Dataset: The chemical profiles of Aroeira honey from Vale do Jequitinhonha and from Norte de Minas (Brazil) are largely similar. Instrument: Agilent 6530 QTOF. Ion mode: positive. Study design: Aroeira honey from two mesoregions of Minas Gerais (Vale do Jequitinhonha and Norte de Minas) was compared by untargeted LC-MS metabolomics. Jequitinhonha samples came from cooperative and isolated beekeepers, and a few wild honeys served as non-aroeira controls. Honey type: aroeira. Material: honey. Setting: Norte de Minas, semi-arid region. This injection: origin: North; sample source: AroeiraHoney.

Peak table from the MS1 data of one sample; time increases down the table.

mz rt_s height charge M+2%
393.302 444 1.2e3 - -
132.101 444 1.2e3 - -
123.118 444 1.2e3 - -
145.076 445 1.2e3 - -
175.918 446 9.7e2 - -
261.044 446 9.5e2 - -
122.061 446 9.0e2 - -
109.064 446 8.5e2 - -
190.086 446 1.1e3 - -
154.972 446 9.0e2 - -
217.105 447 2.0e3 - -
243.940 447 9.8e2 - -
174.993 447 9.7e2 - -
176.107 447 2.8e3 - -
158.060 447 2.5e3 - -
149.060 447 2.5e3 1 -
395.179 447 1.3e3 - -
154.050 448 2.3e3 - -
130.087 448 1.3e3 - -
179.073 448 1.2e3 - -
207.032 448 1.2e3 - -
133.065 448 1.2e3 - -
134.942 448 1.1e3 - -
395.185 448 9.5e2 - -
310.125 449 1.8e3 - -
365.105 449 1.1e3 - -
111.044 449 1.1e3 - -
233.138 449 9.9e2 - -
179.069 449 9.8e2 - -
105.034 449 9.1e2 - -
194.116 449 8.6e2 - -
162.112 449 8.6e2 - -
185.111 450 1.7e3 - -
137.964 451 1.6e3 - -
122.057 451 8.5e2 - -
135.047 451 1.4e3 - -
322.130 451 1.2e3 - -
120.907 451 9.3e2 - -
146.060 452 2.5e3 - -
124.041 452 9.9e2 - -
